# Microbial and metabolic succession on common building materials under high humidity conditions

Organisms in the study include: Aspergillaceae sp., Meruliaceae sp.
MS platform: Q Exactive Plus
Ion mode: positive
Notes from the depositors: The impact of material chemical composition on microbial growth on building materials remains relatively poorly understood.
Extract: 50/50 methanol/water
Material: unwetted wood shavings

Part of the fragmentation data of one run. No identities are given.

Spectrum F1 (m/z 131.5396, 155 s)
Strong (20-100%): 84.0807, 85.0839
Medium (5-20%): 72.9370, 113.9634
Weak (0-5%): 75.0260, 86.0871, 88.0039, 115.9639

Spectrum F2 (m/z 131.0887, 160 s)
Strong (20-100%): 84.0805
Medium (5-20%): 85.0838, 131.0895

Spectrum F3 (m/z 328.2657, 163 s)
Strong (20-100%): 75.0260, 98.9840
Medium (5-20%): 93.0364, 117.0728, 160.0756, 248.0706, 252.1005, 280.0970, 286.2190
Weak (0-5%): 89.0413, 113.9634, 246.8627, 264.8719, 265.0747, 280.0647, 291.1559, 304.2292

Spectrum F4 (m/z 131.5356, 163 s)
Strong (20-100%): 84.0807, 85.0840
Medium (5-20%): 72.9371, 113.9636
Weak (0-5%): 75.0261, 86.0873, 115.9639

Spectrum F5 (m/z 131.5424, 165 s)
Strong (20-100%): 84.0806, 85.0838
Medium (5-20%): 72.9370, 113.9635
Weak (0-5%): 75.0260, 86.0872, 115.9637

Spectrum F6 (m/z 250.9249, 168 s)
Strong (20-100%): 120.0566, 149.0230, 161.0959, 162.0997
Medium (5-20%): 54.0690, 59.0492, 66.0493, 149.8088, 150.0690, 159.1324

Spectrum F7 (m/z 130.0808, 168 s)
Strong (20-100%): 84.0806
Medium (5-20%): 81.8757, 85.0838
Weak (0-5%): 79.0730, 81.8711, 81.8814, 87.9493, 87.9586, 125.8633

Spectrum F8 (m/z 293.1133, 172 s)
Strong (20-100%): 157.0492, 160.0751
Medium (5-20%): 158.1300, 161.0792
Weak (0-5%): 115.0388, 129.0179, 148.8825, 158.1120, 159.0951, 161.0654, 162.0537, 164.0812, 265.1238

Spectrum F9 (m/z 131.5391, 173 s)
Strong (20-100%): 84.0806, 85.0838
Medium (5-20%): 72.9369, 113.9634
Weak (0-5%): 73.0645, 75.0259, 86.0872, 115.9637

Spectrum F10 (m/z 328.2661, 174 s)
Strong (20-100%): 75.0259, 98.9840
Medium (5-20%): 117.0730, 160.0756, 246.8628, 286.2200, 304.2317
Weak (0-5%): 60.9858, 76.0255, 89.0415, 93.0365, 106.8862, 130.9783, 154.8499, 310.1081

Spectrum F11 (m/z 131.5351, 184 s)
Strong (20-100%): 84.0808, 85.0840
Medium (5-20%): 72.9371, 113.9637
Weak (0-5%): 73.0647, 75.0260, 86.0874, 88.0042, 115.9639

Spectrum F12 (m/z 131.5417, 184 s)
Strong (20-100%): 84.0807, 85.0839
Medium (5-20%): 72.9370, 113.9635
Weak (0-5%): 73.0647, 75.0260, 86.0873, 88.0041, 115.9637
